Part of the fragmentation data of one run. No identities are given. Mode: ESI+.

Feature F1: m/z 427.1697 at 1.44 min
ms2 <- data.frame(mz = c(194.1170, 196.0962, 212.0751, 214.1071, 224.0501, 230.1353, 232.1202, 248.0961, 259.0918, 265.1125, 276.0899, 296.0740, 314.0875, 315.0899, 337.1375, 341.1544, 380.1905, 389.1715, 390.1800, 407.1826, 409.1659, 427.1705),
  height = c(42, 54, 63, 112, 45, 112, 83, 74, 50, 45, 45, 117, 342, 64, 176, 171, 45, 248, 51, 84, 41, 1000))

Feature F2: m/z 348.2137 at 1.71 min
ms2 <- data.frame(mz = c(97.0297, 112.0868, 130.0657, 144.0672, 145.0517, 164.0775, 169.0737, 170.0610, 180.0792, 192.0665, 208.0746, 211.0916, 224.0925, 236.0750, 238.1191, 243.0764, 254.0828, 256.1295, 257.1324, 285.1204, 302.1705, 331.1275),
  height = c(42, 44, 55, 65, 45, 48, 46, 116, 50, 81, 95, 42, 45, 45, 66, 49, 91, 1000, 90, 68, 289, 111))

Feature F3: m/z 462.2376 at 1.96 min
ms2 <- data.frame(mz = c(147.0794, 158.0977, 161.1001, 165.0892, 175.0747, 187.1116, 188.0917, 195.0915, 199.1121, 211.1078, 231.1121, 247.1317, 265.1447, 266.1509, 267.1163, 283.1653, 285.1241, 286.1274, 303.1347, 446.1547, 447.1747, 448.1835),
  height = c(62, 74, 67, 62, 88, 77, 109, 318, 60, 106, 65, 172, 416, 113, 81, 75, 1000, 125, 382, 114, 228, 81))

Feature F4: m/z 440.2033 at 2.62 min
ms2 <- data.frame(mz = c(144.0688, 166.0875, 199.0940, 212.1284, 230.1407, 258.1344, 278.0717, 394.1920, 422.1955, 438.1816, 440.2043),
  height = c(63, 56, 49, 88, 62, 58, 57, 142, 95, 53, 1000))

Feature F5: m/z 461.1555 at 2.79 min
ms2 <- data.frame(mz = c(127.0402, 209.0962, 224.0567, 230.1383, 236.0909, 285.1202, 286.1304, 296.0747, 314.0860, 315.0808, 371.1260, 372.1219, 425.1373, 443.1406, 446.1824, 459.1935, 461.1543),
  height = c(72, 59, 56, 42, 54, 93, 46, 151, 302, 53, 168, 68, 42, 103, 53, 79, 1000))

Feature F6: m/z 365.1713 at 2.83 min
ms2 <- data.frame(mz = c(233.0933, 288.1504, 347.1605, 348.1647, 365.1713),
  height = c(47, 45, 1000, 206, 266))

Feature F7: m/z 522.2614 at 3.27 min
ms2 <- data.frame(mz = c(164.1068, 194.1187, 196.1328, 212.1290, 213.1239, 230.1386, 246.1130, 247.1262, 264.1227, 295.1446, 307.1325, 319.1296, 325.1441, 343.1656, 355.1513, 438.2197, 439.2239, 450.2237, 468.2349, 486.2245, 487.2277, 503.2223),
  height = c(281, 231, 202, 270, 606, 1000, 252, 312, 562, 246, 294, 244, 447, 544, 239, 978, 361, 263, 508, 481, 208, 214))

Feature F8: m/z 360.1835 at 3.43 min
ms2 <- data.frame(mz = c(120.0816, 166.0652, 168.0810, 184.0757, 185.0833, 186.0915, 198.0669, 201.1241, 211.0984, 213.1232, 214.0627, 232.0717, 246.1129, 254.1543, 298.1453, 299.1519, 300.1578, 301.1609, 343.1026, 360.1812),
  height = c(80, 143, 74, 107, 145, 123, 63, 43, 44, 151, 48, 46, 48, 161, 190, 990, 345, 51, 50, 1000))

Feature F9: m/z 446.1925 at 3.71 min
ms2 <- data.frame(mz = c(171.0785, 187.1119, 196.0752, 197.0723, 208.0782, 210.0918, 212.1082, 225.1024, 242.1198, 254.1163, 258.1124, 266.1144, 270.1121, 285.1245, 286.1297, 300.1210, 312.1257, 351.1343, 428.1827, 429.1848, 429.2197, 446.1916),
  height = c(226, 115, 238, 185, 158, 117, 143, 276, 133, 123, 441, 167, 117, 550, 151, 146, 270, 207, 1000, 335, 179, 136))

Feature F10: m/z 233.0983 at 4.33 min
ms2 <- data.frame(mz = c(70.0665, 116.0725, 130.0990, 158.0923, 167.0740, 175.1202, 177.0583, 178.0667, 179.0698, 180.0806, 181.0831, 190.0642, 192.0718, 193.0761, 204.0686, 205.0759, 206.0833, 207.0899, 208.0859, 216.0668, 217.0751, 221.0704),
  height = c(124, 157, 128, 71, 66, 159, 52, 75, 66, 338, 64, 89, 83, 74, 158, 619, 1000, 384, 51, 149, 218, 69))

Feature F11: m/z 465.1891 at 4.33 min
ms2 <- data.frame(mz = c(112.0859, 194.1186, 247.0868, 263.0818, 264.0848, 281.0925, 282.0986, 290.0939, 291.0777, 292.0805, 308.1043, 309.0870, 310.0899, 333.0975, 367.0878, 384.1439, 388.1292, 405.1543, 406.1530, 430.1503, 448.1624, 465.1883),
  height = c(95, 108, 76, 1000, 249, 586, 130, 95, 432, 108, 109, 726, 165, 102, 69, 76, 75, 101, 83, 115, 128, 524))

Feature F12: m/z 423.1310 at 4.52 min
ms2 <- data.frame(mz = c(255.1141, 263.0823, 264.0850, 281.0927, 282.0952, 291.0754, 309.0873, 310.0903, 421.1776),
  height = c(45, 1000, 171, 348, 56, 82, 257, 51, 50))

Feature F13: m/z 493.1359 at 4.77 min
ms2 <- data.frame(mz = c(263.0817, 264.0836, 281.0926, 282.0931, 291.0770, 309.0864, 310.0929, 475.1206, 493.1337),
  height = c(1000, 154, 423, 57, 156, 319, 63, 84, 50))

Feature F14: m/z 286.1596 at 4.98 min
ms2 <- data.frame(mz = c(109.0302, 127.0386, 141.0688, 148.0643, 165.0700, 182.0989, 210.0938, 243.1035, 244.1119, 245.1187, 256.1091, 258.1266, 286.1594),
  height = c(22, 22, 8, 7, 7, 10, 6, 18, 139, 42, 10, 7, 1000))

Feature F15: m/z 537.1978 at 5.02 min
ms2 <- data.frame(mz = c(247.0858, 263.0824, 264.0862, 281.0925, 282.0945, 291.0774, 292.0830, 308.1038, 309.0876, 310.0931, 342.0876, 388.0957, 406.1045, 407.1023, 519.1893, 520.1854, 537.1995),
  height = c(77, 1000, 153, 577, 134, 283, 105, 83, 867, 136, 56, 49, 334, 69, 122, 47, 227))

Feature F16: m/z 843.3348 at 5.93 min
ms2 <- data.frame(mz = c(291.0780, 309.0878, 422.1721, 423.1758),
  height = c(40, 161, 1000, 278))

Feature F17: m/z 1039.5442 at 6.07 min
ms2 <- data.frame(mz = c(127.0387, 141.0192, 145.0498, 177.1628, 201.1644, 203.1797, 205.1589, 217.1958, 365.3228, 405.3519, 406.3567, 423.3637, 424.3662, 425.3684, 441.3750, 567.4045, 581.3815, 599.3943, 617.4022),
  height = c(69, 68, 253, 43, 44, 57, 47, 91, 54, 221, 70, 1000, 306, 63, 103, 127, 58, 94, 65))

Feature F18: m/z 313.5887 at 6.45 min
ms2 <- data.frame(mz = c(149.0577, 151.1133, 204.0684, 211.0739, 218.0653, 225.0742, 235.0885, 239.0723, 246.0779, 248.0768),
  height = c(90, 59, 132, 81, 124, 564, 48, 1000, 70, 435))

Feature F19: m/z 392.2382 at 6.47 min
ms2 <- data.frame(mz = c(103.0561, 105.0423, 105.0701, 245.1208, 288.1730, 392.2387),
  height = c(71, 44, 1000, 77, 84, 996))

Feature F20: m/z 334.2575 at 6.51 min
ms2 <- data.frame(mz = c(149.0604, 194.0977, 204.0676, 208.1165, 209.1174, 225.0724, 234.1324, 235.1428, 236.1472, 239.0739, 248.0745, 248.1475, 249.1520, 250.1642, 251.1655, 262.1615, 263.1683, 292.2097, 334.2572),
  height = c(240, 44, 36, 128, 43, 41, 85, 33, 55, 107, 50, 77, 39, 283, 70, 145, 57, 65, 1000))

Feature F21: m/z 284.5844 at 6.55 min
ms2 <- data.frame(mz = c(177.0618, 203.0590, 204.0679, 205.0733, 210.0671, 211.0724, 216.0690, 224.0792, 225.0754, 230.0703, 231.0779, 232.0622, 238.0759, 239.0814, 244.0875, 245.0965, 246.1003, 248.0888),
  height = c(220, 135, 502, 121, 129, 261, 192, 331, 337, 98, 107, 201, 340, 1000, 191, 501, 236, 142))

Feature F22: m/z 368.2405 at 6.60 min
ms2 <- data.frame(mz = c(225.0729, 226.0636, 239.0737, 244.1175, 248.0776, 270.1345, 282.1320, 283.1397, 284.1451, 285.1452, 296.1461, 297.1468, 310.1672, 312.1764, 368.2412),
  height = c(35, 36, 42, 31, 31, 51, 106, 164, 289, 52, 188, 73, 35, 38, 1000))

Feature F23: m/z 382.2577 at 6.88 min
ms2 <- data.frame(mz = c(270.1321, 282.1324, 283.1410, 284.1476, 285.1526, 296.1472, 297.1512, 298.1606, 299.1643, 310.1585, 326.1924, 382.2572),
  height = c(80, 71, 175, 157, 62, 684, 174, 137, 36, 81, 48, 1000))

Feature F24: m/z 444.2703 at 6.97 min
ms2 <- data.frame(mz = c(334.1633, 345.1541, 346.1582, 347.1638, 358.1607, 359.1665, 360.1741, 361.1842, 402.2250, 444.2706),
  height = c(39, 77, 109, 56, 138, 362, 337, 39, 53, 1000))

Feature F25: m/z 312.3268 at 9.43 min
ms2 <- data.frame(mz = c(88.0771, 312.3273),
  height = c(104, 1000))

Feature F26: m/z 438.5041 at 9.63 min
ms2 <- data.frame(mz = c(242.2836, 438.5039),
  height = c(54, 1000))

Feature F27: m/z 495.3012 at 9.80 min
ms2 <- data.frame(mz = c(493.2173, 495.3005),
  height = c(16, 1000))

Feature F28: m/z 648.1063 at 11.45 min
ms2 <- data.frame(mz = c(647.2932, 647.4243, 647.7611, 648.1027, 648.3868, 648.4404),
  height = c(53, 376, 534, 1000, 92, 697))

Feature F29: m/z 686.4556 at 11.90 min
ms2 <- data.frame(mz = c(135.0041, 176.0654, 510.8139, 533.3353, 539.8477, 591.3790, 670.7956, 671.1142, 686.4525),
  height = c(43, 49, 64, 62, 49, 55, 55, 43, 1000))

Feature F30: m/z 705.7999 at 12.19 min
ms2 <- data.frame(mz = c(203.0531, 365.7278, 423.2724, 452.7885, 481.3130, 510.8361, 690.1436, 690.4623, 705.8005),
  height = c(64, 70, 66, 80, 86, 78, 97, 119, 1000))

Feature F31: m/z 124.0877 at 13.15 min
ms2 <- data.frame(mz = c(64.9285, 80.0502, 83.0624, 107.0620, 124.0874),
  height = c(47, 43, 215, 106, 1000))

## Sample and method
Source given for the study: food metagenome
Mass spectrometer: maXis
Extract: ethanol
Method: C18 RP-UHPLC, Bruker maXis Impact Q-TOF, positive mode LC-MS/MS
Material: food and beverage
Dataset: Global Foodomics dataset 3500
Tags: food
